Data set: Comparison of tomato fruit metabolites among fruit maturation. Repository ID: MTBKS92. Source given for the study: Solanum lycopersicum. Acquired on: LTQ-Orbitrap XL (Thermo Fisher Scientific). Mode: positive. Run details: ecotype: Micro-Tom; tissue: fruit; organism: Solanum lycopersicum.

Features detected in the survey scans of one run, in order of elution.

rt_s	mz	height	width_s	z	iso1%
1365	531.286	2.4e5	11	2	68
1365	426.337	4.3e4	10	-	-
1367	588.389	3.0e5	9	1	35
1367	574.762	6.6e4	16	-	-
1367	1008.538	4.2e4	11	1	62
1368	554.288	4.2e4	10	-	-
1370	429.300	3.8e5	10	1	28
1370	789.427	3.3e5	9	1	40
1370	447.310	1.8e5	9	1	27
1370	771.416	1.8e5	9	1	32
1370	105.720	1.7e5	9	-	-
1370	288.253	1.1e5	20	-	-
1370	627.374	1.1e5	10	1	28
1370	609.363	7.8e4	10	1	41
1370	933.469	7.7e4	10	1	48
1370	105.832	6.7e4	9	-	-
1370	495.217	6.6e4	9	2	47
1370	634.395	6.2e4	10	1	38
1370	235.184	5.9e4	12	-	-
1370	1005.398	5.9e4	10	-	-
1370	526.807	5.2e4	8	-	-
1370	526.279	5.1e4	8	-	-
1370	1004.391	4.6e4	9	-	-
1370	591.353	4.5e4	7	-	-
1370	442.265	3.9e4	12	-	-
1371	436.754	4.2e5	11	2	47
1371	1010.535	3.1e5	7	2	100
1371	1053.066	2.6e5	8	1	34
1371	370.733	2.3e5	10	2	37
1371	619.208	2.0e5	11	1	26
1371	528.771	1.8e5	11	2	53
1371	546.291	1.5e5	10	2	63
1371	540.309	1.5e5	15	-	-
1371	434.363	1.2e5	11	-	-
1371	411.289	1.1e5	10	1	27
1371	544.236	1.0e5	10	2	94
1371	539.762	9.7e4	11	2	58
1371	559.756	6.1e4	13	-	-
1371	539.301	5.8e4	11	2	65
1371	1001.530	4.1e4	7	1	55
1373	517.780	2.8e5	11	2	63
1373	451.759	2.0e5	10	2	42
1373	114.951	1.9e5	10	-	-
1373	872.500	1.7e5	10	1	46
1373	355.727	1.2e5	10	2	34
1373	115.062	9.1e4	10	-	-
1373	358.171	9.0e4	10	3	72
1373	710.447	5.5e4	10	1	50
1373	116.952	4.9e4	8	-	-
1374	578.387	9.2e4	10	1	39
1374	578.426	8.6e4	11	-	-
1374	771.370	6.5e4	8	2	61
1374	289.706	6.5e4	11	2	42
1374	327.233	5.1e4	13	-	-
1374	457.144	3.8e4	16	-	-
1375	536.758	1.7e5	28	2	62
1375	540.811	8.9e4	15	-	-
1375	363.496	7.2e4	11	3	54
1375	560.258	4.3e4	13	-	-
1375	198.652	4.2e4	17	-	-
1377	1078.543	4.0e4	9	-	-
1378	896.464	1.3e5	16	1	56
1378	903.256	9.3e4	11	1	48
1381	740.458	3.7e5	18	1	40
1381	654.255	5.2e4	11	1	36
1381	468.270	3.9e4	10	2	59
1383	695.292	1.2e5	17	1	32
1383	1083.559	1.0e5	8	1	54
1386	538.218	6.9e4	19	1	37
1388	478.228	4.7e4	13	-	-
1388	677.282	4.3e4	18	1	33
1391	1092.559	2.0e5	10	1	54
1391	569.312	1.8e5	12	2	64
1391	465.756	1.7e5	12	1	19
1391	399.735	8.1e4	10	2	43
1391	557.774	6.8e4	10	2	56
1391	384.730	5.1e4	10	2	39
1391	588.759	3.9e4	12	-	-
1391	198.654	3.9e4	19	-	-
1393	546.783	1.4e5	8	2	45
1393	565.761	1.0e5	15	2	50
1393	564.302	1.0e5	8	2	51
1393	480.762	7.7e4	12	2	47
1393	573.239	7.1e4	8	2	65
1393	568.765	4.9e4	10	-	-
1393	798.464	4.4e4	14	1	73
1393	377.507	4.1e4	8	3	62
1394	104.167	9.9e4	10	-	-
1394	327.253	4.2e4	24	-	-
1394	775.448	4.0e4	10	-	-
1394	104.279	3.8e4	7	-	-
1396	534.291	5.8e4	10	2	46
1398	951.313	9.4e4	12	1	52
1398	428.352	7.8e4	12	1	34
1400	288.253	2.2e5	11	1	18
1400	546.309	7.1e4	11	2	58
1400	566.277	7.0e4	14	2	78
1400	235.177	5.3e4	9	-	-
1402	621.336	5.4e4	12	-	-
1405	607.320	3.1e5	18	2	59
1405	618.305	3.8e4	11	-	-
1407	598.807	1.6e5	11	2	62
1407	914.496	4.1e4	9	-	-
1409	442.280	7.2e4	13	-	-
1409	317.196	6.0e4	13	-	-
1409	235.186	4.1e4	28	-	-
1409	137.132	4.0e4	15	-	-
1409	1032.541	3.8e4	29	1	54
1412	923.282	2.4e5	9	1	48
1412	690.344	2.2e5	11	2	58
1412	1118.723	1.9e5	109	1	65
1412	889.479	1.8e5	11	1	54
1412	1362.654	1.4e5	11	1	72
1412	871.469	1.2e5	9	1	51
1412	906.506	1.1e5	11	1	48
1412	672.825	1.0e5	11	2	67
1412	709.416	1.0e5	9	1	42
1412	727.427	9.6e4	9	1	48
1412	681.831	6.9e4	11	-	-
1412	744.453	4.5e4	11	-	-
1414	580.296	4.9e4	9	-	-
1414	374.160	4.4e4	15	-	-
1416	847.229	1.5e5	11	1	41
1416	878.453	4.3e4	11	1	56
1418	314.139	2.9e5	13	1	16
1418	607.265	2.4e5	177	1	35
1418	235.174	3.9e4	33	-	-
1420	626.279	4.0e4	406	-	-
1422	431.315	1.1e5	13	1	28
1424	624.265	1.0e5	11	-	-
1424	132.004	4.9e4	116	-	-
1426	1102.699	1.2e5	123	-	-
1426	629.807	6.9e4	10	2	46
1426	530.259	5.4e4	10	-	-
1426	579.389	4.7e4	12	-	-
1428	1098.569	6.4e4	11	1	62
1428	555.296	5.7e4	13	-	-
1430	1228.597	4.6e4	11	1	77
1432	973.943	4.7e4	14	-	-
1433	811.418	2.4e5	447	-	-
1433	1043.437	5.9e4	12	-	-
1433	574.373	5.3e4	13	1	31
1433	592.384	5.1e4	54	1	39
1435	158.003	1.7e5	807	-	-
1435	1103.702	4.3e4	136	-	-
1437	238.071	2.0e5	201	-	-
1437	1101.696	1.7e5	192	-	-
1437	592.314	9.0e4	14	2	59
1437	442.280	6.6e4	14	-	-
1437	974.075	5.4e4	15	-	-
1437	834.909	5.1e4	173	-	-
1439	904.490	4.1e5	10	1	40
1439	1360.638	3.5e5	10	1	64
1439	575.357	2.0e5	12	1	41
1439	742.437	1.2e5	10	1	39
1439	413.305	1.2e5	10	1	35
1439	869.453	1.1e5	10	1	58
1439	614.328	1.1e5	12	2	70
1439	707.400	5.9e4	10	1	39
1439	395.294	5.8e4	10	-	-
1439	691.282	5.4e4	8	2	65
1439	705.349	4.9e4	14	2	73
1439	699.269	4.5e4	10	-	-
1439	913.197	4.0e4	14	-	-
1441	689.336	2.4e5	10	2	61
1441	1050.548	4.8e4	14	1	41
1451	682.838	2.4e5	13	2	82
1451	688.838	1.3e5	19	-	-
1451	625.276	1.1e5	447	-	-
1451	1347.643	6.0e4	12	1	85
1451	693.299	5.9e4	10	1	32
1451	599.322	5.4e4	13	2	50
1451	701.285	4.5e4	12	-	-
1453	952.511	3.6e5	10	1	49
1453	729.442	3.0e5	12	1	42
1453	903.496	1.5e5	20	1	51
1453	593.368	1.4e5	10	1	36
1453	741.442	7.9e4	17	1	43
1453	534.291	7.7e4	14	2	47
1453	908.525	6.4e4	11	1	62
1453	611.379	6.1e4	11	-	-
1453	1195.575	5.5e4	24	1	76
1453	755.421	4.6e4	10	-	-
1453	773.432	4.3e4	10	-	-
1453	746.469	4.2e4	10	1	47
1453	1359.644	4.2e4	13	-	-
1453	935.485	4.1e4	10	-	-
1453	1394.681	3.8e4	15	-	-
1455	624.323	2.5e5	12	2	60
1455	1230.612	2.3e5	12	1	59
1455	431.316	7.8e4	14	1	26
1455	901.480	5.5e4	16	-	-
1457	652.406	1.7e5	12	1	40
1457	563.294	1.3e5	12	2	49
1457	672.825	9.2e4	31	2	86
1457	1098.570	5.5e4	10	1	54
1457	257.081	4.9e4	12	-	-
1458	613.302	2.4e5	12	2	52
1458	344.149	1.3e5	14	1	20
1458	752.421	7.0e4	12	1	52
1458	490.353	6.4e4	12	-	-
1461	1062.548	3.5e5	10	1	58
1461	574.374	1.6e5	14	1	38
1461	1030.522	1.5e5	12	1	62
1461	1054.507	1.1e5	10	1	58
1461	524.278	1.0e5	12	2	67
1461	256.082	6.6e4	396	-	-
1461	1037.480	4.4e4	12	1	60
1461	884.595	4.3e4	14	2	84
1463	577.374	3.9e5	12	1	32
1463	709.416	2.7e5	14	1	43
1463	595.384	2.2e5	10	1	32
1463	692.290	1.6e5	12	2	68
1463	1327.617	1.4e5	25	1	66
1463	739.426	1.2e5	12	1	39
1463	100.723	1.1e5	10	-	-
1463	397.310	1.0e5	12	1	34
1463	708.286	7.8e4	12	2	71
1463	1345.628	7.6e4	10	1	81
1463	684.302	5.7e4	14	2	94
1463	703.813	5.6e4	12	-	-
1463	902.512	5.6e4	17	-	-
1463	693.277	5.5e4	12	-	-
1463	681.830	4.8e4	8	2	55
1463	608.314	4.7e4	19	-	-
1463	600.804	4.6e4	12	2	69
1463	517.264	4.4e4	12	-	-
1463	1068.559	3.8e4	20	-	-
1465	700.277	1.6e5	12	2	54
1465	1363.156	1.1e5	10	1	69
1465	1034.527	9.5e4	8	1	28
1465	151.407	4.6e4	10	-	-
1465	889.480	4.4e4	10	-	-
1465	692.821	4.4e4	12	2	109
1465	100.835	4.2e4	8	-	-
1465	692.350	3.8e4	16	-	-
1467	1197.590	9.2e4	19	-	-
1467	1232.624	6.3e4	28	1	55
1467	290.160	4.2e4	59	-	-
1469	472.342	3.1e5	11	1	27
1469	611.287	1.4e5	442	-	-
1469	607.812	8.6e4	20	-	-
1469	546.278	5.2e4	18	-	-
1469	464.749	4.6e4	11	-	-
1469	545.775	4.3e4	11	-	-
1469	796.448	4.1e4	11	-	-
1470	579.389	4.3e4	13	-	-
1470	336.202	3.9e4	104	-	-
1472	1329.633	2.4e5	23	1	68
1472	711.432	1.6e5	24	1	50
1472	540.947	6.8e4	21	-	-
1472	417.336	4.8e4	23	1	35
1472	1120.729	4.4e4	109	-	-
1474	1365.672	1.7e5	25	1	57
1474	526.784	8.6e4	12	2	62
1474	237.187	4.1e4	122	-	-
1476	1349.659	3.9e4	9	1	79
1477	683.846	3.4e5	9	2	53
1477	731.458	2.2e5	9	1	41
1477	691.852	1.6e5	27	1	15
1477	692.355	6.8e4	19	-	-
1477	588.389	5.5e4	9	-	-
1477	531.286	4.3e4	6	-	-
1479	923.617	1.7e5	11	2	86
1479	1066.543	6.4e4	10	-	-
1480	570.301	3.1e5	13	2	63
1481	1122.569	1.9e5	11	1	53
1481	923.868	1.7e5	11	2	69
1481	923.367	7.1e4	12	-	-
1481	584.299	4.8e4	9	-	-
1481	578.155	4.3e4	15	-	-
1481	545.944	4.3e4	116	-	-
1483	673.833	4.0e5	22	2	62
1483	577.407	2.2e5	7	-	-
1483	197.919	4.1e4	9	-	-
1484	539.301	3.3e5	13	2	52
1484	708.432	2.7e5	10	1	44
1484	114.950	2.6e5	10	-	-
1484	357.500	2.2e5	10	3	42
1484	288.698	2.1e5	9	2	34
1484	900.495	2.0e5	18	1	54
1484	538.754	2.0e5	11	-	-
1484	543.228	2.0e5	11	1	49
1484	289.071	1.5e5	13	1	23
1484	144.097	1.4e5	10	-	-
1484	362.824	1.2e5	15	3	71
1484	352.174	1.0e5	12	-	-
1484	688.694	1.0e5	7	3	95
1484	907.287	9.1e4	7	1	45
1484	528.751	8.8e4	9	2	46
1484	258.135	8.2e4	12	-	-
1484	327.241	7.7e4	11	-	-
1484	638.281	7.6e4	11	1	37
1484	924.867	7.2e4	11	-	-
1484	131.322	6.9e4	10	-	-
1484	694.370	6.4e4	9	3	114
1484	577.887	6.2e4	7	-	-
1484	1198.098	5.8e4	9	2	180
1484	144.348	5.1e4	10	-	-
1484	577.960	5.1e4	6	-	-
1484	355.723	5.0e4	7	-	-
1484	804.464	4.8e4	6	-	-
1484	295.114	4.6e4	11	-	-
1484	258.386	4.4e4	11	-	-
1485	354.719	3.3e5	12	2	53
1485	543.731	2.8e5	10	2	35
1485	551.754	7.0e4	12	2	50
1485	198.656	5.5e4	5	-	-
1485	198.658	4.3e4	10	-	-
1486	558.749	1.9e5	10	2	57
1486	538.293	1.4e5	14	2	66
1486	1032.436	6.3e4	12	1	50
1486	1032.629	5.9e4	9	-	-
1486	578.000	5.7e4	9	-	-
1486	525.250	5.6e4	9	2	55
1486	1032.416	4.0e4	9	-	-
1488	1033.507	1.4e5	12	-	-
1488	539.256	1.2e5	12	-	-
1488	576.348	1.1e5	12	1	40
1488	550.760	5.0e4	14	-	-
1488	576.471	4.8e4	5	-	-
1488	578.016	4.8e4	10	-	-
1489	576.406	3.1e5	15	-	-
1489	1033.577	1.1e5	12	-	-
1491	781.261	1.2e5	11	-	-
1491	1068.559	5.3e4	9	-	-
1493	1017.830	4.1e5	9	1	30
1493	1090.389	3.2e5	9	-	-
1493	536.252	2.7e5	16	-	-
1493	898.204	2.4e5	7	-	-
1493	1174.265	2.1e5	12	-	-
1493	1174.342	2.0e5	10	-	-
1493	1017.562	1.9e5	6	3	170
1493	1091.747	1.9e5	7	-	-
1493	1091.677	1.4e5	6	-	-
1493	1271.869	1.4e5	12	-	-
1493	1174.498	1.4e5	11	1	63
1493	1271.954	1.3e5	4	-	-
1493	1196.606	1.1e5	10	-	-
1493	1175.731	7.9e4	6	-	-
1493	834.408	5.7e4	10	-	-
1494	954.279	3.8e5	6	-	-
1494	1090.531	3.7e5	9	1	24
1494	1090.246	2.9e5	9	2	96
1494	1174.188	2.6e5	7	-	-
1494	954.091	2.2e5	16	-	-
1494	1175.652	1.8e5	12	-	-
1494	1272.036	1.6e5	10	-	-
1494	1272.121	1.5e5	10	-	-
1494	1018.966	1.5e5	10	-	-
1494	1274.711	1.1e5	12	-	-
1494	1018.165	9.3e4	11	-	-
1494	578.129	8.9e4	11	-	-
1494	1274.874	7.7e4	6	-	-
1494	897.968	7.5e4	11	-	-
1495	1090.174	3.9e5	7	2	69
1495	954.341	3.6e5	5	-	-
1495	954.404	3.2e5	6	-	-
1495	1090.461	3.1e5	12	1	46
1495	1018.098	3.1e5	7	-	-
1495	954.028	3.0e5	8	-	-
1495	1174.111	2.7e5	9	-	-
1495	1090.605	2.5e5	12	-	-
1495	1062.548	2.3e5	10	2	108
1495	1018.032	2.0e5	7	-	-
1495	1271.785	2.0e5	10	-	-
1495	588.265	1.9e5	11	-	-
1495	953.965	1.8e5	6	2	98
1495	898.027	1.6e5	10	-	-
1495	592.315	1.5e5	12	2	70
1495	1273.288	1.4e5	6	-	-
1495	1272.204	9.6e4	7	-	-
1495	1387.220	7.4e4	11	-	-
1496	532.785	3.8e5	13	2	81
1496	1174.034	3.2e5	10	-	-
1496	954.154	3.2e5	9	-	-
1496	1017.629	2.9e5	11	3	99
1496	573.238	2.8e5	10	2	96
1496	377.507	2.6e5	10	3	70
1496	898.086	2.6e5	6	-	-
1496	1174.420	2.5e5	7	-	-
1496	1017.496	1.8e5	8	-	-
1496	588.759	1.7e5	10	2	65
1496	1174.573	1.6e5	7	1	106
1496	1091.965	1.6e5	7	-	-
1496	568.304	1.5e5	11	2	52
1496	734.384	1.5e5	6	3	105
1496	898.144	1.5e5	9	-	-
1496	1090.891	1.4e5	6	-	-
1496	864.485	1.3e5	5	2	103
1496	1090.031	1.0e5	9	-	-
1496	581.764	8.3e4	10	-	-
1497	768.453	4.1e5	8	1	46
1497	960.516	3.7e5	11	1	54
1497	719.376	3.6e5	8	3	112
1497	728.708	3.3e5	7	3	111
1497	121.619	2.2e5	8	-	-
1497	569.312	2.2e5	15	2	60
1497	159.103	2.1e5	11	-	-
1497	649.218	2.1e5	8	-	-
